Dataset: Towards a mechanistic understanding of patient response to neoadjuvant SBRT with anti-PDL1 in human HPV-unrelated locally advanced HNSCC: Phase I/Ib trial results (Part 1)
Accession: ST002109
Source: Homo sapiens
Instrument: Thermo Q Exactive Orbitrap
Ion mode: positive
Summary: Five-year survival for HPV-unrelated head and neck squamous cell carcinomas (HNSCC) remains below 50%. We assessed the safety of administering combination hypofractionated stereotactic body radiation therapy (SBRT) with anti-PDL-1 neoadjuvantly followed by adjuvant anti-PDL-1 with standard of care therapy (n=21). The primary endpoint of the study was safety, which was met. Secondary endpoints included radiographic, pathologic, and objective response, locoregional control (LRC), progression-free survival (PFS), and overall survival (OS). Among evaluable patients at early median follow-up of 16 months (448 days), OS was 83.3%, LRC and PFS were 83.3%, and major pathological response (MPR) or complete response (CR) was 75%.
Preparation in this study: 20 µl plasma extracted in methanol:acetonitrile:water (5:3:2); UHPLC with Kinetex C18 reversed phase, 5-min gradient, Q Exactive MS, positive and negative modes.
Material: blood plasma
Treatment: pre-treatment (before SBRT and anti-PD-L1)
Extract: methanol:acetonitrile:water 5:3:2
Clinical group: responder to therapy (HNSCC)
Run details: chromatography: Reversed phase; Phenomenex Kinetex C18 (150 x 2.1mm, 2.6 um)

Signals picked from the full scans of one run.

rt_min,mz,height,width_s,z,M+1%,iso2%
0.61,907.326,4.6e5,2,2,131,-
0.61,948.804,4.6e5,1,-,-,-
0.61,669.370,4.6e5,2,2,51,-
0.61,313.035,4.3e5,3,-,-,-
0.61,642.862,4.1e5,2,-,-,-
0.61,205.058,3.9e5,4,-,-,-
0.61,474.940,3.8e5,3,-,-,-
0.61,635.377,3.6e5,1,-,-,-
0.61,941.319,3.5e5,2,-,-,-
0.62,226.951,1.3e8,2,1,4,1
0.62,90.977,6.1e7,3,1,1,-
0.62,158.964,3.8e7,2,1,2,1
0.62,362.926,2.4e7,2,1,6,2
0.62,294.939,8.9e6,2,1,5,-
0.62,242.925,8.1e6,2,1,3,7
0.62,446.887,2.0e6,2,1,8,-
0.62,378.900,1.9e6,2,-,-,-
0.62,106.951,1.3e6,2,-,-,-
0.62,174.938,1.3e6,2,-,-,-
0.62,514.875,1.3e6,2,-,-,-
0.62,132.003,1.2e6,2,-,-,-
0.62,582.862,9.8e5,2,-,-,-
0.62,310.912,8.9e5,2,-,-,-
0.62,650.849,8.5e5,2,-,-,-
0.62,718.836,8.4e5,2,-,-,-
0.62,189.160,6.4e5,2,-,-,-
0.62,765.835,6.0e5,1,1,40,-
0.62,854.811,4.9e5,2,-,-,-
0.62,337.075,4.9e5,4,-,-,-
0.62,867.816,4.4e5,2,-,-,-
0.62,301.141,3.6e5,4,-,-,-
0.62,624.846,2.1e6,2,-,-,-
0.62,692.834,2.0e6,1,-,-,-
0.62,760.821,1.6e6,1,-,-,-
0.62,828.808,1.1e6,1,-,-,-
0.62,896.796,9.7e5,1,-,-,-
0.62,255.978,8.7e5,2,-,-,-
0.62,731.841,6.7e5,1,-,-,-
0.62,694.831,6.5e5,1,-,-,-
0.62,799.829,6.5e5,1,-,-,-
0.62,697.848,6.2e5,1,1,38,-
0.62,285.988,5.7e5,2,-,-,-
0.62,280.092,5.2e5,2,-,-,-
0.62,629.861,5.2e5,1,1,35,-
0.62,762.818,4.7e5,1,-,-,-
0.62,833.822,4.7e5,1,1,39,-
0.62,105.043,4.3e5,3,-,-,-
0.62,830.807,4.1e5,1,-,-,-
0.62,901.811,3.7e5,1,-,-,-
0.62,530.977,3.5e5,1,-,-,-
0.63,216.923,1.2e7,1,-,-,-
0.63,218.920,3.9e6,1,-,-,-
0.63,420.884,3.6e6,1,-,-,-
0.63,352.897,3.3e6,1,-,-,-
0.63,488.872,2.5e6,2,-,-,-
0.63,556.859,2.0e6,2,-,-,-
0.63,269.993,1.5e6,1,-,-,-
0.63,327.015,1.1e6,2,-,-,-
0.63,422.881,1.1e6,2,-,-,-
0.63,232.896,1.1e6,1,-,-,-
0.63,354.894,1.0e6,1,-,-,-
0.63,284.910,9.7e5,2,-,-,-
0.63,490.869,8.0e5,2,-,-,-
0.63,558.856,6.9e5,1,-,-,-
0.63,259.027,5.0e5,2,-,-,-
0.63,462.989,3.5e5,1,-,-,-
0.63,300.004,3.5e5,1,-,-,-
0.63,234.894,3.5e5,1,-,-,-
0.64,104.107,4.9e7,1,1,6,-
0.64,203.052,3.8e7,2,1,7,-
0.64,184.094,7.2e6,1,1,8,-
0.64,191.040,4.4e6,2,1,6,-
0.64,225.034,4.0e6,2,-,-,-
0.64,134.019,3.2e6,2,-,-,-
0.64,169.058,3.1e6,3,1,6,-
0.64,219.026,1.9e6,2,-,-,-
0.64,150.014,1.4e6,2,-,-,-
0.64,164.029,1.2e6,2,-,-,-
0.64,244.079,1.2e6,2,1,12,-
0.64,120.003,9.3e5,2,-,-,-
0.64,410.856,8.9e5,1,-,-,-
0.64,271.040,8.7e5,1,-,-,-
0.64,148.004,8.4e5,3,-,-,-
0.64,148.935,8.0e5,2,-,-,-
0.64,281.993,7.0e5,1,-,-,-
0.64,412.853,6.6e5,1,-,-,-
0.64,342.868,6.3e5,1,-,-,-
0.64,104.993,6.1e5,2,-,-,-
0.64,478.843,6.0e5,1,-,-,-
0.64,125.021,5.7e5,1,-,-,-
0.64,220.067,5.0e5,2,-,-,-
0.64,205.068,4.7e5,2,-,-,-
0.64,177.024,4.2e5,2,-,-,-
0.64,274.881,4.2e5,1,-,-,-
0.64,233.001,4.1e5,1,-,-,-
0.64,344.865,4.0e5,1,-,-,-
0.64,96.922,3.7e5,2,-,-,-
0.64,114.066,5.7e7,1,1,4,-
0.64,162.112,4.6e7,1,1,8,-
0.64,90.056,1.1e7,2,1,4,-
0.64,136.048,7.9e6,1,1,4,24
0.64,148.060,5.9e6,3,1,5,-
0.64,80.949,5.6e6,2,-,-,-
0.64,147.076,4.7e6,4,1,5,-
0.64,145.047,2.6e6,2,-,-,-
0.64,76.076,2.6e6,1,-,-,-
0.64,192.024,2.2e6,2,1,6,-
0.64,82.946,2.0e6,2,-,-,-
0.64,383.116,2.0e6,1,-,-,-
0.64,214.006,1.5e6,2,-,-,-
0.64,120.066,1.5e6,2,-,-,-
0.64,206.894,1.2e6,2,-,-,-
0.64,169.986,1.1e6,3,-,-,-
0.64,271.965,9.3e5,1,-,-,-
0.64,176.103,7.9e5,2,-,-,-
0.64,106.050,7.7e5,3,-,-,-
0.64,208.891,7.2e5,2,-,-,-
0.64,102.055,7.1e5,4,-,-,-
0.64,170.042,7.0e5,2,-,-,-
0.64,151.048,7.0e5,3,-,-,-
0.64,198.085,6.7e5,3,-,-,-
0.64,115.064,6.3e5,1,-,-,-
0.64,248.999,3.7e5,2,-,-,-
0.65,140.068,2.2e7,1,1,6,-
0.65,129.066,9.0e6,2,1,5,-
0.65,74.097,1.3e6,4,-,-,-
0.65,94.066,9.8e5,1,-,-,-
0.65,156.042,9.2e5,2,-,-,-
0.65,261.011,5.9e5,1,-,-,-
0.65,196.865,5.4e5,1,-,-,-
0.65,198.862,5.0e5,1,-,-,-
0.65,256.820,4.1e5,3,-,-,-
0.65,318.969,4.0e5,1,-,-,-
0.65,116.071,9.3e7,1,1,6,-
0.65,70.066,5.5e6,1,-,-,-
0.65,146.118,2.0e6,2,1,7,-
0.65,160.034,1.8e6,2,-,-,-
0.65,83.022,1.5e6,2,-,-,-
0.65,141.066,7.0e5,2,-,-,-
0.65,102.067,5.9e5,4,-,-,-
0.65,277.089,4.6e5,2,-,-,-
0.65,276.119,3.5e5,3,-,-,-
0.66,86.097,1.5e8,2,1,5,-
0.66,118.086,1.3e8,2,1,5,4
0.66,204.123,4.7e7,1,1,10,-
0.66,72.082,4.2e7,1,1,5,-
0.66,182.081,2.4e7,1,1,10,-
0.66,160.133,8.7e6,1,1,8,-
0.66,165.055,6.7e6,1,1,10,-
0.66,136.076,5.7e6,2,1,7,-
0.66,169.036,5.6e6,1,1,5,-
0.66,150.058,4.1e6,1,1,6,-
0.66,144.102,3.0e6,2,1,9,-
0.66,130.086,2.7e6,2,-,-,-
0.66,226.045,2.3e6,1,-,-,-
0.66,119.016,2.0e6,1,-,-,-
0.66,123.044,1.8e6,1,1,7,-
0.66,102.128,1.7e6,2,-,-,-
0.66,133.032,1.4e6,1,-,-,-
0.66,137.046,1.2e6,2,-,-,-
0.66,259.079,1.1e6,1,-,-,-
0.66,267.058,1.0e6,1,-,-,-
0.66,248.149,9.5e5,1,-,-,-
0.66,153.041,8.3e5,1,-,-,-
0.66,148.097,7.9e5,2,-,-,-
0.66,147.044,7.9e5,1,-,-,-
0.66,119.049,7.2e5,1,-,-,-
0.66,187.058,7.0e5,2,-,-,-
0.66,147.047,6.0e5,1,-,-,-
0.66,139.050,5.7e5,1,-,-,-
0.66,219.097,5.5e5,1,-,-,-
0.66,248.976,5.4e5,1,-,-,-
0.66,158.118,5.2e5,1,-,-,-
0.66,192.159,5.1e5,1,-,-,-
0.66,159.028,5.0e5,2,-,-,-
0.66,229.118,4.6e5,1,-,-,-
0.66,175.108,4.5e5,2,-,-,-
0.66,119.084,4.5e5,1,-,-,-
0.66,189.073,3.9e5,1,-,-,-
0.66,394.073,3.8e5,1,-,-,-
0.66,85.029,3.8e5,2,-,-,-
0.66,176.066,2.4e6,2,-,-,-
0.66,229.155,2.0e6,1,1,11,-
0.66,132.987,1.6e6,2,-,-,-
0.66,218.139,1.3e6,1,-,-,-
0.66,174.014,7.7e5,2,-,-,-
0.66,152.032,6.2e5,4,-,-,-
0.66,191.017,5.3e5,1,-,-,-
0.66,215.016,5.0e5,1,-,-,-
0.66,87.094,4.7e5,1,-,-,-
0.66,172.977,4.2e5,2,-,-,-
0.66,84.081,3.8e5,28,-,-,-
0.67,132.102,1.3e8,2,1,7,-
0.67,135.003,1.2e7,2,1,3,-
0.67,636.758,9.6e6,2,1,12,1
0.67,166.086,9.6e6,2,1,11,-
0.67,130.050,8.0e6,5,1,5,-
0.67,658.740,1.9e6,2,1,13,-
0.67,173.078,1.0e6,3,-,-,-
0.67,268.154,9.7e5,3,1,17,-
